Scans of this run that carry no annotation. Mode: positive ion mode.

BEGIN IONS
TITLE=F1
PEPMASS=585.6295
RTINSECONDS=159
181.0474 22
245.1376 37
263.1477 26
265.1283 22
270.1093 29
296.0592 25
325.1519 25
331.1398 24
343.1121 24
345.9617 30
408.8240 23
429.2363 27
473.0794 24
491.0679 25
495.9221 22
496.1216 25
506.9964 25
517.3868 31
559.6542 24
565.1998 27
582.2502 23
585.6308 100
END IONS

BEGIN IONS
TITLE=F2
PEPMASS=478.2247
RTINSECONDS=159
133.0479 86
136.8835 59
137.0591 100
151.0366 82
193.0827 84
203.0699 61
222.0702 80
237.0817 68
245.1282 75
265.0894 98
275.1236 59
301.0521 68
301.1004 61
301.1488 82
314.1013 75
314.9590 100
315.1100 84
327.1214 79
382.2501 71
384.9825 84
393.0763 79
416.2412 64
END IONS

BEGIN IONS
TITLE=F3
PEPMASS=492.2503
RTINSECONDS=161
129.1107 68
132.0831 41
139.0948 46
167.0642 42
170.0691 44
175.0728 42
243.1317 41
245.9762 56
251.1374 56
302.0090 44
315.1529 48
317.1522 51
329.1073 43
363.1603 47
431.0602 46
432.2551 42
445.0760 45
446.0548 43
448.6687 49
490.2562 56
490.3311 47
492.2549 100
END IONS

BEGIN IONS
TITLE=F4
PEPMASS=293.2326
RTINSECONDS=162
101.0785 24
102.0915 30
125.0880 27
140.1060 27
160.1329 100
161.1310 52
181.0826 25
186.9052 41
195.0620 26
211.9447 35
213.9427 24
233.0783 20
235.0878 32
250.0789 33
251.0145 34
254.9744 31
275.0837 27
276.8889 42
277.8600 18
279.0988 20
284.0749 37
291.2368 27
END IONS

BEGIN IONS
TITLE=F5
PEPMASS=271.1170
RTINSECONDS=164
151.0414 43
153.0685 31
158.9672 29
191.1903 37
193.0108 36
195.1039 33
198.1064 33
201.1177 29
208.9741 12
209.9707 33
212.8266 8
213.1141 23
217.1832 13
221.0571 24
227.9330 14
229.1605 8
231.0200 10
234.8897 30
235.1338 16
239.0900 31
269.1355 35
271.1133 100
END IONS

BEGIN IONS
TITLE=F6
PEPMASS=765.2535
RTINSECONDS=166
128.8622 27
203.0670 32
254.9047 44
323.9902 38
378.9848 27
441.1386 36
452.8310 36
460.9943 46
477.1004 33
485.0315 26
503.1500 29
545.1824 36
553.9345 40
575.9860 53
585.0965 47
589.0698 25
590.0218 27
635.5989 26
652.4926 36
660.1196 32
707.2151 25
765.2610 100
END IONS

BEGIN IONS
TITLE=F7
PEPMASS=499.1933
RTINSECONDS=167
110.0343 11
123.0641 14
144.0532 11
190.0582 12
247.1356 11
261.1477 16
265.0665 14
291.2131 11
296.0864 10
309.0357 9
313.1002 13
313.9248 9
321.2126 10
398.0235 9
410.1205 11
414.1363 12
425.5168 10
451.1595 10
452.8307 9
453.6611 13
457.6501 11
499.1950 100
END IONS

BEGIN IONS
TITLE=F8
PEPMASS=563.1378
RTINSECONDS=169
159.1125 29
277.0446 20
286.1109 28
295.0565 20
343.8695 26
353.4155 26
365.0934 18
385.1580 18
427.1358 23
465.0665 21
500.1410 23
503.8597 23
505.0979 18
524.0439 32
536.0895 17
543.3002 18
544.3018 31
560.6288 18
561.1554 20
561.2180 18
561.3359 23
563.1422 100
END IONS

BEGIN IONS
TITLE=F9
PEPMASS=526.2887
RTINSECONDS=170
106.0277 28
108.0186 28
169.0482 29
181.0501 59
189.0964 40
209.0746 35
222.1175 26
237.1122 26
248.9064 37
249.0854 33
295.0839 38
300.7999 26
314.0976 36
325.0995 29
343.1062 30
367.0124 34
435.2229 40
456.1357 27
508.9831 26
519.6977 31
524.2855 28
526.2886 100
END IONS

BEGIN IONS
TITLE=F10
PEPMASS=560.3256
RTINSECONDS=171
113.0843 100
150.9950 93
175.0704 44
186.1036 78
189.0801 59
193.0467 72
229.9203 69
255.0827 70
257.0699 76
285.0988 54
301.0970 52
302.0335 50
305.1682 76
454.1575 52
490.6755 46
494.6023 31
520.2290 63
543.2855 80
543.3531 69
545.1313 28
545.2800 76
545.3218 59
END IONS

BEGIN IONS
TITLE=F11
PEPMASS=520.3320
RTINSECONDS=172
82.9280 23
133.0892 24
161.9973 25
174.0292 24
174.9835 22
177.1224 23
205.0459 23
205.9299 30
219.0231 26
219.1029 26
219.9961 21
312.1996 25
345.2069 23
353.9846 27
396.1281 29
475.1636 22
498.5047 24
503.3131 100
504.3016 42
505.2636 23
513.2802 24
517.1967 26
END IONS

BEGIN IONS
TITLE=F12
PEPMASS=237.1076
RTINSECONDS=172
109.9028 44
120.0852 71
128.9684 43
130.0691 48
144.9887 46
146.1028 29
147.9778 44
157.9949 20
161.0842 40
173.9609 40
174.0712 40
175.0361 43
175.0756 49
192.1006 100
193.1048 46
193.9741 39
205.9928 51
216.9956 19
219.1002 45
222.1117 34
235.1643 39
235.1948 16
END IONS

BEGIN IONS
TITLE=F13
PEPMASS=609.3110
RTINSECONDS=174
133.0845 11
153.0732 13
201.1203 14
267.1603 20
319.1079 13
339.1801 11
352.1518 11
353.0300 15
357.1777 12
363.9874 11
419.0998 13
461.0107 11
463.2011 13
474.0748 11
526.3240 11
535.1265 16
541.0910 13
581.2894 20
605.9440 14
606.3359 15
607.2574 14
609.3073 100
END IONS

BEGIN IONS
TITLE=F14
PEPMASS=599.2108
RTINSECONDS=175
126.9467 29
145.0437 27
155.0567 20
177.0983 26
181.0423 21
199.1411 22
205.0500 41
209.0170 27
223.0913 23
267.1668 26
335.1895 22
371.1259 24
394.0312 19
405.1940 26
417.1628 19
436.1614 23
460.0883 21
504.9186 22
508.3543 30
537.1356 23
589.3638 27
599.2079 100
END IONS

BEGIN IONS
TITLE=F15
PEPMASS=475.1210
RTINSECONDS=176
132.0511 16
133.0661 17
147.0784 21
181.0522 39
192.0910 16
211.0763 16
221.0746 18
252.0970 17
256.1164 17
261.1411 22
287.2834 20
313.1035 21
323.0984 19
361.0206 19
381.1726 16
385.2320 18
400.9787 18
405.1619 19
413.2577 16
472.1918 18
473.2170 23
475.1186 100
END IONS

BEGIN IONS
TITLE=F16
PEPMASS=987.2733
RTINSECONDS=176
163.0323 11
218.0461 12
280.9869 10
315.0433 10
332.1034 11
348.1003 11
439.3759 12
470.0062 12
502.1365 11
505.1282 100
506.1365 54
506.1715 13
570.6104 13
608.1407 10
645.2527 13
661.9199 10
670.9980 10
746.1590 11
788.5822 12
839.6005 11
861.1773 11
945.0513 13
END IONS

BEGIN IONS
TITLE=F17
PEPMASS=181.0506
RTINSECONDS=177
97.9696 31
118.9397 20
122.0705 10
123.0046 17
137.0955 21
141.9590 66
155.0743 18
156.8239 7
181.0524 100
END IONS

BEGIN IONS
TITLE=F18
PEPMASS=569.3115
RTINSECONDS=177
132.9653 22
136.0883 25
144.8642 24
156.9037 23
184.0703 26
211.1142 22
219.1007 29
307.0694 22
310.0653 25
323.1203 23
323.1454 32
325.1232 20
446.7196 25
461.2764 21
464.8737 22
474.1448 24
504.9238 29
515.7088 25
528.9486 29
537.1133 21
567.2787 31
569.3152 100
END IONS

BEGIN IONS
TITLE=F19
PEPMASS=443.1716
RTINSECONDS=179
125.0614 29
153.0562 36
184.0487 50
223.1361 52
281.1207 29
323.2348 30
328.0074 45
328.1191 30
345.1736 40
349.0557 50
351.1559 35
354.2467 34
355.0413 30
367.4092 28
380.1985 52
385.1738 31
388.9560 48
400.1189 27
407.0634 34
427.1649 52
441.2576 32
443.1709 100
END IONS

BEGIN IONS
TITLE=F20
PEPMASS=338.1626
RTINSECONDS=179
95.0876 15
98.9748 18
146.0571 19
167.0695 17
169.0586 15
223.0975 11
225.0726 16
225.8765 12
230.1074 15
267.0110 12
267.1151 12
267.1541 20
278.9826 21
305.0987 17
307.0728 16
317.1844 16
324.1729 13
327.0926 20
327.1682 12
336.1708 14
336.2109 17
338.1667 100
END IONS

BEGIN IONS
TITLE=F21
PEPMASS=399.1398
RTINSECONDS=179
166.0652 31
174.9914 37
201.9285 50
208.1320 38
221.0482 38
227.1314 44
237.1124 39
259.0424 47
266.9590 57
285.1021 32
285.1357 62
311.1807 31
314.8954 48
333.1709 40
337.1640 33
337.2079 37
352.0888 36
352.1485 53
369.0246 15
397.1190 46
397.2221 26
399.1450 100
END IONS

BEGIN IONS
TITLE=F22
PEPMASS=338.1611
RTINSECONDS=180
128.9480 69
133.0272 100
166.0190 86
166.9768 71
169.0223 50
181.0478 86
182.9971 71
252.1292 78
273.9890 98
279.1953 55
281.1606 66
295.1828 76
296.1070 83
297.0735 93
307.1320 83
307.6833 72
316.1183 72
319.8943 74
321.2162 72
327.1788 97
336.2217 60
338.1649 83
END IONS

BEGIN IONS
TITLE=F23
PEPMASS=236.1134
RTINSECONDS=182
79.9789 25
127.1330 9
140.0495 24
159.0658 100
160.0780 29
160.1334 22
164.9847 28
177.0032 25
193.0467 31
193.7718 24
194.1210 38
199.1469 35
217.1099 26
END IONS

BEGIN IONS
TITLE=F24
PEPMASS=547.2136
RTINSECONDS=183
118.0711 9
138.0571 10
164.1064 11
171.9325 12
207.0795 10
253.1030 10
271.1339 13
325.2019 8
347.1581 9
402.1514 11
414.0432 10
484.0996 12
485.3249 9
490.0097 13
508.9831 11
525.4755 10
525.9819 10
533.2089 10
538.4836 10
544.2114 12
545.2047 11
547.2128 100
END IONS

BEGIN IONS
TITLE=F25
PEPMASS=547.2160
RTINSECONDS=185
115.9527 25
141.0237 29
153.0214 31
166.0572 22
209.0428 29
229.9169 29
254.0629 34
285.1269 53
286.1443 41
292.1305 24
301.0343 22
316.9465 23
327.1316 38
346.1129 30
388.1473 23
452.9742 29
525.1556 27
525.9814 31
526.4973 29
527.4961 32
538.5061 25
547.2142 100
END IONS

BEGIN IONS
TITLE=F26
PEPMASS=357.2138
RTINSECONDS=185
140.9977 20
143.0944 25
205.0168 24
205.0823 20
206.1067 26
212.0807 22
216.1400 21
227.1790 20
228.0858 22
243.1098 20
250.1510 22
255.0886 20
272.0716 22
286.1213 28
301.1552 22
317.0634 38
317.9215 20
329.1540 21
348.6573 22
349.1833 20
355.1307 36
357.2131 100
END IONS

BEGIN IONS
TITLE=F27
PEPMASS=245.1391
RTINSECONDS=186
96.9184 33
108.0868 26
125.9731 32
140.9576 45
144.1152 33
153.0879 30
157.0830 35
170.0639 29
171.1049 100
179.1035 32
181.0798 45
194.2262 45
205.0624 31
209.0169 38
215.1786 32
221.0212 30
226.0826 39
226.1873 32
227.1230 92
228.1370 40
243.0571 34
245.1390 87
END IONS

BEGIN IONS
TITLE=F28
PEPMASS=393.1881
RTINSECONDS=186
141.0497 25
150.0133 20
151.0265 17
164.9129 17
165.0177 17
177.0903 17
187.1799 22
203.8416 25
241.0847 13
247.7897 15
252.9571 14
285.0782 24
294.9161 19
301.0945 37
309.1544 13
327.1389 19
329.1685 18
339.1140 16
344.0869 20
353.1945 28
375.1238 17
393.1918 100
END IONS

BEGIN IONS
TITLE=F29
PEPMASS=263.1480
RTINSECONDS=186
96.0212 36
143.1064 32
149.0520 27
150.0011 44
151.1219 48
168.9704 43
171.1023 37
171.1192 45
176.9871 15
190.0635 25
205.0880 33
209.1522 26
221.0479 36
227.1220 100
228.1340 28
245.1310 23
245.1902 51
246.1415 38
258.7122 40
261.1024 41
261.1353 61
END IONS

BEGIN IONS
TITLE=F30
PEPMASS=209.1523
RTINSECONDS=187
117.1086 71
119.0506 94
127.9240 80
130.0417 71
136.0255 61
137.0953 88
148.0503 75
155.0543 100
170.0146 57
176.9739 73
189.9566 75
191.0705 90
END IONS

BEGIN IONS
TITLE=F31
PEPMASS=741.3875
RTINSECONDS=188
158.0198 18
181.0531 27
219.0612 19
231.0349 20
308.1371 18
308.9971 17
321.0021 20
337.1600 21
371.1452 20
417.2849 17
419.1407 19
501.1694 21
522.0911 22
593.0609 22
599.2221 19
604.2014 19
604.5732 28
643.1573 17
652.1412 18
738.4219 19
739.3199 23
741.3831 100
END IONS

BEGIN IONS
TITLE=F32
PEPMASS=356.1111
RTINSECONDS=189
97.0224 29
110.9694 27
130.0850 27
167.0708 28
169.0819 31
192.0333 28
203.0414 35
233.0541 35
238.9597 33
242.0563 32
243.0730 31
247.2484 33
250.1531 34
254.1331 33
281.0781 30
310.0547 42
310.0905 100
337.2042 54
340.2259 41
342.3472 32
344.0837 44
348.7163 35
END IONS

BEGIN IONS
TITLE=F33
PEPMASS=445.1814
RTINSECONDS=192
105.0688 14
142.0086 20
153.1496 20
199.1467 22
220.1405 15
255.0728 17
256.0655 19
288.1341 14
296.0828 22
314.3408 12
356.1141 29
368.2218 12
369.1045 22
369.2192 19
373.7607 11
407.2397 12
417.0247 19
423.1430 14
427.2713 15
431.1965 20
443.0336 15
445.1864 100
END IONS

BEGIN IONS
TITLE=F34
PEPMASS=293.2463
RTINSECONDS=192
129.0496 14
129.1333 19
160.1323 22
161.1384 14
176.9739 14
181.0450 16
195.0314 13
224.0792 14
241.0137 14
251.0413 18
253.0269 11
264.7198 17
269.0471 16
272.1801 18
273.2169 38
275.1992 11
276.1409 12
279.1053 11
291.1009 17
291.1261 34
291.2231 12
293.2434 100
END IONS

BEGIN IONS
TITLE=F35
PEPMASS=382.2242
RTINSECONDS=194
138.8158 52
154.0598 33
179.0718 41
183.0699 44
188.0989 41
233.1149 32
242.8496 34
285.0719 38
307.1496 40
325.0155 46
343.0030 48
352.1448 31
362.2169 35
362.7436 42
363.1834 40
371.7094 42
373.2193 100
373.3034 32
373.7157 100
374.2037 59
374.7428 38
375.1667 32
END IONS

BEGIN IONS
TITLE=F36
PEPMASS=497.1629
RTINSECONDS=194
107.0467 36
114.0365 42
121.0612 34
137.0605 32
138.0642 35
154.0426 30
169.0560 39
177.1118 32
203.1124 45
261.1285 32
267.1574 29
281.1241 36
297.0427 29
317.1822 34
442.8163 32
443.1682 41
450.7540 50
477.3352 36
478.1747 35
491.0678 60
495.1645 36
497.1652 100
END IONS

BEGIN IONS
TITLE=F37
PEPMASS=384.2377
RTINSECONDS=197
108.0662 35
129.1651 39
133.0866 36
134.9253 42
155.0966 43
210.0860 34
221.0422 39
221.1367 61
227.8067 36
245.9889 35
251.2133 43
251.8603 39
287.1721 41
324.1155 31
333.1853 39
340.2058 43
345.1218 34
346.1800 42
362.2206 36
381.2390 48
382.1892 35
384.2340 100
END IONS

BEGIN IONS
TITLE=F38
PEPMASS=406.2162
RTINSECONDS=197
126.9759 18
129.0520 18
151.0805 18
174.1004 16
198.1288 28
201.1600 19
221.0097 15
227.0981 19
240.0386 21
254.1426 24
276.1609 15
330.0107 22
331.1071 16
345.1329 16
347.2064 16
395.2191 17
395.2492 19
395.7334 22
397.2419 17
403.7446 17
404.2044 24
406.2173 100
END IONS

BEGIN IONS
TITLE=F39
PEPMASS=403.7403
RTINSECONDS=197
110.0698 30
114.0683 25
167.0746 24
188.1016 32
204.1403 26
222.1176 32
229.1303 25
263.0971 22
298.1730 27
331.1397 28
346.0208 27
351.1893 27
369.1965 24
383.7611 26
384.2330 23
392.7532 29
393.2406 30
395.2198 100
395.7159 27
398.1229 31
401.1106 25
403.7463 29
END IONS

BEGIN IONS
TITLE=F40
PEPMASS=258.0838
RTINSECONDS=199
107.0487 57
117.0893 84
137.0977 71
163.0655 82
197.1216 88
200.1058 100
200.9653 84
209.0373 71
213.0414 51
219.0466 92
221.9130 59
224.1301 73
229.0520 63
240.0788 71
256.1453 65
END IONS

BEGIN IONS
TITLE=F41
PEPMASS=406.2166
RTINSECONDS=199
119.0485 67
124.0530 81
133.0846 86
167.0669 63
181.0425 58
198.9504 100
244.1072 96
248.9756 81
249.1421 70
261.1414 56
287.7359 51
311.0928 58
329.9421 49
337.0909 60
348.0896 56
357.1066 58
361.2101 74
373.1111 70
387.1409 65
388.2380 67
395.7281 68
406.2173 93
END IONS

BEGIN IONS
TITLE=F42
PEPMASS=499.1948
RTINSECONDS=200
133.0572 12
151.0376 12
221.0986 17
233.1119 11
271.1472 13
272.0853 11
285.1223 13
290.8739 14
312.1328 13
317.1703 13
343.1026 12
351.8985 16
365.9422 17
383.0950 12
386.9844 12
390.0598 14
407.1398 14
412.4253 20
486.3254 13
496.2325 13
497.1732 12
499.1929 100
END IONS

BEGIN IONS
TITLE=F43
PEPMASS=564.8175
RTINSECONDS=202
113.0568 64
133.0847 75
179.0771 86
181.0516 89
295.0020 80
341.0340 91
341.2692 66
343.1025 100
349.1895 61
384.2565 70
393.2183 64
448.2393 75
477.0917 80
502.0747 73
513.0322 66
518.6279 77
546.3726 83
551.0997 62
553.8174 91
556.8007 69
557.8102 78
562.8555 78
END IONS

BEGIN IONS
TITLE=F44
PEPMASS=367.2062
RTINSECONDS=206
112.9911 17
131.0104 18
221.1102 18
251.1276 13
267.1247 18
267.1540 15
277.1439 16
289.1418 15
293.1385 14
301.0553 18
303.0995 14
305.0608 16
310.1772 22
319.8160 15
322.2157 15
343.1355 25
345.2178 15
347.1989 17
365.1897 15
365.1965 16
365.2743 21
367.2077 100
END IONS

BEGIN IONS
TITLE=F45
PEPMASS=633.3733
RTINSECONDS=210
139.0784 71
192.9691 68
193.0797 65
195.1315 65
217.1068 94
311.2892 71
336.1595 63
339.1362 63
343.1022 62
354.1003 98
381.7091 79
397.0314 76
402.9219 68
465.2080 78
499.2955 71
576.6304 75
589.3253 71
590.6401 86
623.3456 79
630.7359 70
630.8359 84
631.3431 100
END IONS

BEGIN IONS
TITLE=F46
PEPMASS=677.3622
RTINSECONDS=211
137.0558 40
271.1405 33
272.0687 37
301.0658 38
314.1753 43
336.1962 36
367.2031 36
387.1408 46
403.2098 37
476.9438 43
490.1596 43
492.1929 34
555.7015 37
562.3974 45
647.6516 38
661.7310 39
666.3657 35
666.4005 39
674.8959 41
675.3898 66
675.6032 37
677.3691 100
END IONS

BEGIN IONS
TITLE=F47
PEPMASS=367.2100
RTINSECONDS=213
157.0856 43
162.1417 21
207.0968 22
245.1126 20
249.1389 28
249.2080 33
250.9484 34
279.1288 32
284.8904 35
291.1419 37
307.1216 23
309.1617 39
321.8908 35
323.2240 25
331.1107 46
337.9354 14
349.2973 21
365.1505 28
365.1997 45
367.2151 100
END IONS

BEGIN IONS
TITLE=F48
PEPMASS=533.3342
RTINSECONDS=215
151.0390 33
262.1682 37
265.9130 33
318.0249 41
320.9310 33
355.7991 37
363.0164 33
364.8540 41
381.0992 33
386.0765 32
394.1343 33
394.9806 41
395.2532 37
445.2611 34
461.5070 39
475.1071 37
479.3372 33
510.1648 42
521.7551 42
527.3029 33
530.2995 49
533.3356 100
END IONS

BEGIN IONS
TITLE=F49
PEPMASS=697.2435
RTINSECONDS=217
93.9229 59
152.0435 41
181.0506 83
232.9752 37
324.7142 33
341.1479 34
393.0013 38
399.0647 29
413.2866 46
444.9884 30
471.2977 34
487.1552 41
523.3111 52
527.4073 29
616.1526 46
623.6593 37
656.8616 38
675.4086 31
684.2245 30
695.2053 37
695.2526 33
697.2463 100
END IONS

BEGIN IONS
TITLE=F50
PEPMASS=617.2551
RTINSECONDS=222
133.0869 8
167.0694 9
177.1160 13
232.1435 11
256.1516 10
284.1652 8
285.0785 9
307.1006 8
321.1021 8
365.2151 10
371.0994 9
419.0554 9
443.6541 10
455.0016 8
481.1776 9
509.6074 9
612.8867 10
614.3394 10
614.3849 9
615.2344 32
615.3098 20
617.2577 100
END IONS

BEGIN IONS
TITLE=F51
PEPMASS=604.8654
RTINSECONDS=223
179.1596 61
182.0507 60
195.0621 60
201.1213 62
205.0398 57
227.1463 81
278.1753 58
287.1858 93
304.9143 69
336.4188 100
349.1745 67
389.1600 71
390.1617 57
407.1034 61
484.5186 68
519.5344 82
569.5986 72
582.8407 62
585.5585 71
590.2903 69
593.3568 65
604.8737 90
END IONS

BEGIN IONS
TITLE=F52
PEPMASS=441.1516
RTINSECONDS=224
121.9980 6
156.9435 7
171.9326 6
197.0909 8
204.2399 7
220.1142 6
251.0831 6
279.8275 8
284.1955 6
304.1331 6
321.9551 6
334.7055 8
369.7628 9
371.0535 7
408.2889 6
424.2372 6
426.3878 6
431.9535 10
438.2633 6
439.1804 6
439.2437 6
441.1543 100
END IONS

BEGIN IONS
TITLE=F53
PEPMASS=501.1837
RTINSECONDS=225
175.0784 8
179.8024 9
217.1717 11
249.2460 8
255.1846 8
297.0430 8
299.1011 8
328.7867 10
339.0562 8
347.1067 8
351.9211 10
383.1458 10
390.1426 7
427.1693 7
441.1537 100
442.1527 21
442.2013 7
443.1570 10
443.2062 8
443.3026 8
460.1618 10
499.1452 7
END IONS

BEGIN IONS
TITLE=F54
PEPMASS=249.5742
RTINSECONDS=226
151.0758 73
163.1139 65
187.1150 16
203.9927 62
211.0825 100
223.0679 71
226.0232 27
232.9693 73
238.0666 92
240.0944 68
248.0692 40
END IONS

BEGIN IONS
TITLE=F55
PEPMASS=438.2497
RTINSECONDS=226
109.1032 80
117.0873 100
133.0822 59
155.1017 73
177.1066 58
188.1073 69
207.0626 57
232.1377 62
240.9277 55
265.1674 74
266.1112 58
277.1178 61
298.1725 59
311.1739 62
311.2090 53
393.2778 61
400.2068 72
404.1899 55
417.9119 88
418.2171 53
422.2518 80
438.2465 58
END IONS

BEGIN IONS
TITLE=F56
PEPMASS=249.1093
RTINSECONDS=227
104.9507 11
107.0179 11
115.1145 8
119.0551 15
121.0853 11
130.0079 12
144.0725 17
162.0963 12
164.1627 9
196.1339 12
199.7851 9
201.0417 10
208.1436 15
217.0221 16
217.0837 8
217.1570 19
229.9717 12
230.1106 9
230.9566 10
234.9936 9
247.0827 9
249.1105 100
END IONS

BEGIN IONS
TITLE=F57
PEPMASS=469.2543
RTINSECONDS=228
188.1099 66
210.1092 84
221.1383 90
243.1476 65
252.1607 63
254.1460 66
298.1621 66
302.1790 65
309.2040 66
333.1372 76
352.2682 79
361.1234 71
391.1337 66
402.2876 69
408.8645 72
409.1263 85
432.1027 100
461.9351 65
462.2645 68
466.2093 75
467.2575 100
469.2593 69
END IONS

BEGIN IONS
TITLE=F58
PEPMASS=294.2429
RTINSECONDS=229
142.1227 19
150.8362 19
160.1316 100
161.1411 19
162.1368 21
164.9184 13
167.0130 13
209.9391 11
211.0131 17
212.1247 29
219.0173 8
221.0335 13
231.2198 11
235.1248 15
251.0873 10
265.2678 20
274.2167 14
END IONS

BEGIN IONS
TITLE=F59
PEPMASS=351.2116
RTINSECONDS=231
161.0413 10
161.0994 13
181.8978 1
211.1084 10
219.1793 7
271.0948 9
288.9424 11
293.1251 13
293.1728 10
294.0765 10
319.9586 8
348.2494 9
349.1524 9
349.1926 24
349.2281 15
349.6695 3
351.2123 100
END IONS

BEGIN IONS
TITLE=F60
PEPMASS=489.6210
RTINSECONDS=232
155.1095 54
199.1193 100
210.1120 49
221.0732 49
221.1104 40
221.1375 51
229.0490 46
243.1536 45
245.0722 58
249.9659 41
265.1801 70
279.8442 49
280.1773 50
309.1829 51
315.1462 58
353.2090 56
429.0137 44
430.9863 48
473.3825 42
475.2332 48
487.3231 42
487.9871 43
END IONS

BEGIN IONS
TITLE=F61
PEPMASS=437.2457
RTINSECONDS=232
167.0683 50
177.1118 43
205.0855 43
205.1140 38
248.7905 42
265.1121 37
267.0599 36
300.9209 44
354.2243 44
358.1869 36
371.1725 37
387.1958 63
394.2253 39
395.2613 36
404.1417 49
404.1777 46
414.8862 38
417.1715 39
419.2651 47
435.2338 100
435.2772 81
437.2494 65
END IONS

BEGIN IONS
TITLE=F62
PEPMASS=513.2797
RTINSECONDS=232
133.0885 31
159.0976 28
167.0721 26
204.0779 27
204.9346 28
243.1289 35
261.1029 30
287.1388 27
309.0430 25
320.1830 23
332.0314 25
334.1598 25
343.1248 25
345.8692 30
410.4998 27
496.9421 26
497.2693 28
498.9405 27
505.9630 30
506.2888 31
510.3004 26
513.2818 100
END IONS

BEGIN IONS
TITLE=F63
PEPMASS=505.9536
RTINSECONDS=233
133.0342 28
133.0824 55
144.0772 33
155.0917 36
177.1092 29
192.1023 30
221.1335 37
243.1506 100
256.1709 25
265.1672 38
266.0332 26
266.1696 32
275.8570 25
289.1421 31
294.8449 34
318.1493 26
340.2260 26
393.2063 34
445.7234 26
490.2173 33
497.9808 49
504.1978 29
END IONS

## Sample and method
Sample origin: Homo sapiens
Instrument: maXis
Preparation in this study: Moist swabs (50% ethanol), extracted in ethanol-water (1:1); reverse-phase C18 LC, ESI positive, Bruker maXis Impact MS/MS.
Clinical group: healthy
Extract: ethanol-water (1:1)
Method: electrospray ionization (positive), C18 reverse phase, maXis Impact
Material: skin swab
Title: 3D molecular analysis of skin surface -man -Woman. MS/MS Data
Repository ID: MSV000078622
